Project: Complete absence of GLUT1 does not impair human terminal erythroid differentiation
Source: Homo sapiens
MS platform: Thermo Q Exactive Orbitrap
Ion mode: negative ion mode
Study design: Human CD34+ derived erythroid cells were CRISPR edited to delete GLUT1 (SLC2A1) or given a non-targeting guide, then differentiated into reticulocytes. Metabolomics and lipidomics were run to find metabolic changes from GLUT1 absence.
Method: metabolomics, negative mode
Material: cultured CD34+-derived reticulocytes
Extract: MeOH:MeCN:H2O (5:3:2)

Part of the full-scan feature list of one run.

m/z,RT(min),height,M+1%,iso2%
599.359,2.20,6.3e5,40,8
635.335,2.20,1.2e5,38,-
662.354,2.20,7.6e4,-,-
233.154,2.22,1.4e6,16,-
117.927,2.22,1.8e5,-,-
247.170,2.22,9.9e4,-,-
185.154,2.23,3.1e5,11,-
454.273,2.23,1.3e5,14,-
165.040,2.23,5.2e7,4,7
149.008,2.23,8.5e6,3,6
166.039,2.23,5.2e6,5,3
150.008,2.23,8.8e5,4,4
74.989,2.23,3.5e5,-,-
91.020,2.23,3.0e5,-,-
423.074,2.23,2.8e5,36,50
387.097,2.23,1.6e5,28,-
225.061,2.23,1.1e5,-,-
433.102,2.23,9.1e4,39,-
539.338,2.24,8.8e4,-,-
205.159,2.28,4.1e6,14,1
250.145,2.28,4.5e5,17,-
395.244,2.30,5.5e5,24,4
114.933,2.30,1.3e5,-,-
707.393,2.30,1.0e5,42,37
734.412,2.30,7.7e4,35,-
539.338,2.31,1.3e5,33,-
199.169,2.32,2.7e6,13,-
299.259,2.32,6.2e5,17,-
529.465,2.32,1.7e5,35,-
339.327,2.32,9.4e4,27,-
305.197,2.33,2.0e6,14,6
365.218,2.33,7.6e5,19,7
885.550,2.33,7.1e5,54,18
297.243,2.33,5.8e5,20,-
467.286,2.33,4.1e5,27,-
407.265,2.33,3.6e5,-,-
520.393,2.33,2.9e5,21,-
429.213,2.33,2.3e5,30,6
425.185,2.33,1.4e5,26,11
377.299,2.33,9.7e4,-,-
341.174,2.33,9.0e4,20,41
391.306,2.34,2.1e5,-,-
89.023,2.34,1.8e5,-,-
134.046,2.34,1.0e5,-,-
687.411,2.34,8.3e4,48,-
269.212,2.36,1.0e5,17,-
225.185,2.36,1.0e5,15,-
389.309,2.38,9.1e6,25,3
375.293,2.38,4.1e6,23,3
519.390,2.38,8.1e5,-,-
443.242,2.38,3.7e5,25,38
449.294,2.38,2.1e5,-,-
688.581,2.38,1.7e5,-,-
575.174,2.38,1.3e5,38,-
561.159,2.38,1.1e5,43,-
408.268,2.38,1.0e5,-,-
429.213,2.38,3.0e5,30,-
89.023,2.38,2.0e5,-,-
91.020,2.38,1.6e5,-,-
112.984,2.38,1.3e5,-,-
727.443,2.38,1.1e5,47,-
271.228,2.38,1.0e5,19,-
239.059,2.39,2.0e7,1,10
223.028,2.39,1.5e7,2,10
165.040,2.39,9.7e6,4,6
240.058,2.39,2.7e6,10,6
224.027,2.39,2.0e6,9,8
149.008,2.39,1.6e6,3,5
166.039,2.39,9.6e5,5,4
507.121,2.39,2.2e5,41,22
74.989,2.39,1.6e5,-,-
150.008,2.39,1.5e5,-,-
470.261,2.39,1.5e5,-,-
802.560,2.39,8.0e4,-,-
761.582,2.39,7.2e4,-,-
701.594,2.39,4.1e5,-,-
497.092,2.39,4.0e5,40,67
738.508,2.39,3.3e5,44,16
687.578,2.39,3.2e5,-,-
617.482,2.39,1.1e5,-,-
641.572,2.39,9.9e4,-,-
213.185,2.43,3.0e5,16,-
655.421,2.43,5.9e6,44,11
691.398,2.43,1.0e6,41,36
718.417,2.43,4.0e5,45,11
701.427,2.43,1.8e5,43,-
653.406,2.44,1.7e5,51,-
277.217,2.45,7.8e4,-,-
171.102,2.46,1.6e5,7,-
327.233,2.46,1.1e5,27,-
239.201,2.48,2.3e5,17,-
559.346,2.48,1.3e5,30,-
577.357,2.48,8.8e4,42,-
299.259,2.49,9.3e4,18,-
528.309,2.49,7.9e4,39,-
241.217,2.51,2.8e5,17,-
297.243,2.53,8.2e4,-,-
764.523,2.54,1.2e5,-,-
816.576,2.54,7.7e4,-,-
227.201,2.56,7.4e6,15,1
303.233,2.56,1.2e6,22,2
557.497,2.56,4.0e5,39,8
702.597,2.57,2.0e5,30,9
329.248,2.58,2.0e5,20,-
311.295,2.60,8.9e4,20,-
253.217,2.62,5.4e5,19,-
91.020,2.65,3.4e5,-,-
239.059,2.66,2.6e6,2,10
223.028,2.66,1.9e6,3,10
279.233,2.66,1.5e6,19,2
313.078,2.66,7.8e5,-,-
240.058,2.66,3.3e5,10,6
224.027,2.66,2.6e5,9,6
297.047,2.66,1.8e5,-,-
314.077,2.66,1.5e5,-,-
315.075,2.66,1.1e5,15,-
571.111,2.66,9.1e4,40,56
329.248,2.66,2.3e5,28,-
452.278,2.67,8.1e4,-,-
241.217,2.68,9.0e5,16,-
241.217,2.73,1.6e6,17,1
305.248,2.74,3.3e5,22,-
766.539,2.74,3.0e5,48,16
473.385,2.77,4.3e5,-,-
534.409,2.77,3.3e5,-,-
267.233,2.77,2.2e5,18,-
533.406,2.81,9.1e5,-,-
331.264,2.83,5.3e5,22,2
134.893,2.87,6.3e6,-,-
136.890,2.87,2.1e6,-,-
135.893,2.87,7.2e5,6,32
132.899,2.87,3.2e5,-,-
485.272,2.87,2.9e5,42,7
311.168,2.87,1.7e5,-,-
588.341,2.87,8.1e4,-,-
677.549,2.89,7.5e5,49,42
587.339,2.89,1.8e5,-,-
704.568,2.89,9.3e4,65,-
589.336,2.89,8.8e4,-,-
89.023,2.91,2.0e5,-,-
83.023,2.91,1.4e5,-,-
118.925,2.91,7.7e4,-,-
355.158,2.93,7.8e5,23,-
430.215,2.93,1.3e5,-,-
337.236,2.93,7.2e4,-,-
255.232,2.94,7.0e7,17,1
585.528,2.94,1.2e6,39,7
511.472,2.94,1.9e5,41,-
351.220,2.94,1.6e5,17,-
301.238,2.94,1.2e5,26,-
417.340,2.94,9.6e4,31,-
429.213,2.96,3.2e5,-,-
722.513,2.96,9.7e4,41,-
281.248,2.98,3.6e6,19,2
91.020,3.06,8.9e4,-,-
313.078,3.06,1.8e5,-,-
269.248,3.10,6.4e5,18,-
429.213,3.13,1.4e5,34,-
269.248,3.17,9.0e5,18,2
118.925,3.44,1.3e5,-,-
134.893,3.48,5.6e6,-,-
136.890,3.48,1.8e6,-,-
135.893,3.48,6.5e5,-,-
132.899,3.48,2.9e5,-,-
137.890,3.48,2.0e5,-,-
265.148,3.48,1.8e5,15,5
429.213,3.48,1.8e5,29,-
383.189,3.48,1.4e5,-,-
653.459,3.48,8.4e4,53,-
339.200,3.48,7.9e4,-,-
283.264,3.48,2.6e7,20,2
613.559,3.48,3.7e5,45,10
379.252,3.48,1.4e5,24,-
365.264,3.49,7.0e5,-,-
341.174,3.49,2.2e5,18,-
325.184,3.49,1.5e5,21,-
132.866,3.58,1.6e5,-,-
367.261,3.60,2.4e5,-,-
366.268,3.60,1.6e5,-,-
343.170,3.60,9.7e4,-,-
134.864,3.60,8.5e4,-,-
951.575,3.64,4.1e5,60,45
915.599,3.64,3.5e5,59,23
587.339,3.64,1.2e5,44,40
509.361,3.65,1.2e6,35,38
677.549,3.65,6.6e5,51,42
473.385,3.65,5.4e5,-,-
443.242,3.65,1.5e5,-,-
533.352,3.65,1.2e5,48,-
365.164,3.66,9.7e4,23,-
129.054,3.66,7.5e4,-,-
166.993,3.66,1.2e5,-,-
305.197,3.67,9.3e5,-,-
158.938,3.67,7.5e5,-,-
165.040,3.67,4.2e5,5,7
239.077,3.67,4.0e5,-,-
128.009,3.67,1.5e5,-,-
467.286,3.67,7.2e4,37,-
118.925,3.67,2.4e5,-,-
329.288,3.67,7.4e4,-,-
365.218,3.68,3.1e5,23,7
593.372,3.68,1.2e5,42,-
116.927,3.69,1.3e7,-,-
117.927,3.69,1.3e6,-,-
533.406,3.69,1.2e6,38,8
114.933,3.69,6.5e5,-,-
83.023,3.69,4.5e5,-,-
474.387,3.69,2.0e5,-,-
87.007,3.69,1.6e5,-,-
449.294,3.69,1.2e5,33,-
306.200,3.69,1.2e5,-,-
227.201,3.69,1.1e5,-,-
221.121,3.69,1.0e5,-,-
701.594,3.69,6.0e5,54,-
641.572,3.69,1.6e5,53,-
351.203,3.69,1.4e5,-,-
617.482,3.69,1.3e5,-,-
711.477,3.71,1.7e5,68,-
99.924,3.71,1.3e5,-,-
724.486,3.71,1.1e5,66,-
725.492,3.71,1.0e5,56,-
519.390,3.71,7.5e5,36,6
750.544,3.71,7.5e5,50,17
766.539,3.71,6.4e5,46,16
687.578,3.71,5.1e5,52,15
716.524,3.71,3.7e5,42,11
239.059,3.71,3.2e5,-,-
699.478,3.71,2.6e5,94,-
748.528,3.71,2.5e5,50,-
685.462,3.71,1.8e5,69,-
712.486,3.71,1.8e5,83,-
776.560,3.71,1.8e5,44,-
816.531,3.71,1.7e5,51,38
786.504,3.71,1.6e5,50,15
802.560,3.71,1.5e5,45,-
742.539,3.71,1.5e5,50,-
710.471,3.71,1.4e5,75,-
88.002,3.71,1.4e5,-,-
275.054,3.71,1.3e5,-,-
313.078,3.71,1.3e5,-,-
778.574,3.71,1.3e5,39,20
738.508,3.71,1.2e5,33,-
697.463,3.71,1.2e5,85,-
703.598,3.71,1.2e5,-,-
792.558,3.71,1.1e5,53,-
774.545,3.71,1.1e5,62,-
722.513,3.71,1.0e5,39,18
237.091,3.71,9.1e4,-,-
764.523,3.71,8.9e4,45,-
684.456,3.71,7.8e4,84,-
810.529,3.72,2.3e6,48,16
128.034,3.72,3.9e5,-,-
840.576,3.72,3.8e5,53,-
826.561,3.72,3.3e5,50,-
160.934,3.72,3.1e5,-,-
134.046,3.72,2.3e5,-,-
836.545,3.72,2.3e5,51,-
838.560,3.72,2.1e5,52,-
480.309,3.72,2.0e5,31,-
818.591,3.72,1.9e5,51,16
804.575,3.72,1.9e5,44,16
808.513,3.72,1.7e5,41,-
747.566,3.72,1.7e5,49,14
834.529,3.72,1.5e5,48,-
159.938,3.72,1.2e5,-,-
737.537,3.72,1.1e5,44,26
134.893,3.72,5.7e6,-,-
136.890,3.72,1.7e6,-,-
135.893,3.72,6.0e5,-,-
132.899,3.72,2.8e5,-,-
761.581,3.72,2.5e5,44,14
137.890,3.72,2.0e5,-,-
816.576,3.72,1.4e5,57,-
568.362,3.72,1.3e5,28,-
161.912,3.72,9.7e4,-,-
582.378,3.73,1.7e5,42,-
154.964,3.73,1.4e5,-,-
593.122,3.73,9.5e4,58,38
145.031,3.74,1.5e5,-,-
187.097,3.74,1.4e5,-,-
173.081,3.74,1.3e5,-,-
377.085,3.74,1.1e5,-,-
159.065,3.74,8.9e4,-,-
215.009,3.74,5.6e5,11,-
208.934,3.74,2.9e5,-,-
112.984,3.74,2.4e5,-,-
146.023,3.74,2.4e5,8,-
146.965,3.74,2.2e5,-,-
202.987,3.74,2.0e5,-,-
117.018,3.74,2.0e5,-,-
232.924,3.74,1.7e5,-,-
187.009,3.74,1.5e5,-,-
162.018,3.74,1.5e5,-,-
119.946,3.74,1.4e5,-,-
145.049,3.74,1.4e5,-,-
102.955,3.74,1.1e5,-,-
272.883,3.74,9.7e4,-,-
236.971,3.74,8.8e4,-,-
149.008,3.74,8.4e4,-,-
286.912,3.74,7.9e4,-,-
131.034,3.74,7.2e4,-,-
194.905,3.75,1.7e6,-,-
141.016,3.75,1.1e6,4,-
89.023,3.75,9.9e5,3,11
196.901,3.75,7.1e5,-,-
157.122,3.75,4.6e5,10,-
127.000,3.75,4.6e5,-,-
217.002,3.75,3.8e5,-,-
201.025,3.75,3.7e5,-,-
223.028,3.75,2.9e5,-,-
171.019,3.75,2.4e5,10,-
129.091,3.75,2.1e5,7,-
234.975,3.75,2.1e5,-,-
92.926,3.75,1.8e5,-,-
210.930,3.75,1.5e5,-,-
121.028,3.75,1.5e5,-,-
162.930,3.75,1.4e5,-,-
115.919,3.75,1.4e5,-,-
75.007,3.75,1.4e5,-,-
94.923,3.75,1.3e5,-,-
197.901,3.75,1.1e5,-,-
171.102,3.75,1.1e5,-,-
212.926,3.75,1.1e5,-,-
274.879,3.75,1.1e5,-,-
116.971,3.75,1.0e5,-,-
156.990,3.75,9.7e4,-,-
234.920,3.75,9.0e4,-,-
72.991,3.75,8.9e4,-,-
73.028,3.75,8.8e4,-,-
192.910,3.75,8.7e4,-,-
100.932,3.75,8.0e4,-,-
200.892,3.76,7.6e5,-,-
277.181,3.76,2.1e5,21,-
174.953,3.76,2.1e5,-,-
201.892,3.76,1.3e5,-,-
290.903,3.76,1.2e5,-,-
237.915,3.76,1.1e5,-,-
156.942,3.76,8.4e4,-,-
125.899,3.76,7.4e4,-,-
122.968,3.76,2.7e6,-,-
276.874,3.76,9.9e5,-,-
178.944,3.76,4.4e5,-,-
180.940,3.76,3.3e5,-,-
278.870,3.76,3.3e5,-,-
240.907,3.76,3.2e5,-,-
318.885,3.76,2.6e5,20,78
277.874,3.76,1.9e5,-,-
202.945,3.76,1.8e5,-,-
154.946,3.76,1.6e5,-,-
316.889,3.76,1.6e5,20,-
123.968,3.76,1.5e5,-,-
298.878,3.76,1.3e5,-,-
197.060,3.76,1.3e5,15,-
239.911,3.76,1.3e5,-,-
300.874,3.76,1.1e5,-,-
124.965,3.76,1.0e5,-,-
284.914,3.76,8.5e4,-,-
416.814,3.76,7.8e4,-,-
280.866,3.76,7.8e4,-,-
292.900,3.76,7.2e4,-,-
96.959,3.77,1.3e6,-,-
236.916,3.77,7.6e5,-,-
238.911,3.77,7.5e5,-,-
176.948,3.77,3.7e5,-,-
96.975,3.77,3.1e5,-,-
123.901,3.77,2.0e5,-,-
354.852,3.77,1.6e5,23,81
143.106,3.77,1.1e5,-,-
376.226,3.77,1.1e5,20,-
142.978,3.77,1.0e5,-,-
103.002,3.77,7.8e4,-,-
376.856,3.77,7.4e4,28,91
98.970,3.78,4.9e5,-,-
172.957,3.78,2.8e5,-,-
155.001,3.78,7.2e4,-,-
378.241,3.78,1.0e6,19,3
76.968,3.78,1.4e5,-,-
88.986,3.78,1.2e5,-,-
94.979,3.79,6.0e5,-,-
237.871,3.79,9.9e4,-,-
162.892,3.79,8.4e4,-,-
171.138,3.79,8.4e4,-,-
240.870,3.80,1.5e5,-,-
238.870,3.80,1.1e5,-,-
234.872,3.80,9.0e4,-,-
264.952,3.81,3.0e5,4,-
195.905,3.81,2.5e5,7,-
380.257,3.81,1.6e5,23,-
216.853,3.81,1.2e5,-,-
191.019,3.81,1.0e5,-,-
166.974,3.81,8.8e4,-,-
114.935,3.83,3.1e5,3,52
96.968,3.86,4.6e5,-,-
78.957,3.86,1.6e5,-,-
272.883,3.86,7.4e4,-,-
174.946,3.86,1.0e5,-,-
196.894,3.89,8.2e4,-,-
176.935,3.89,8.1e4,-,-
141.016,4.03,2.3e5,-,-
204.970,4.03,1.4e5,4,-
99.005,4.03,1.1e5,-,-
228.931,4.03,7.3e4,-,-
162.959,4.04,1.2e5,-,-
127.000,4.05,1.9e5,-,-
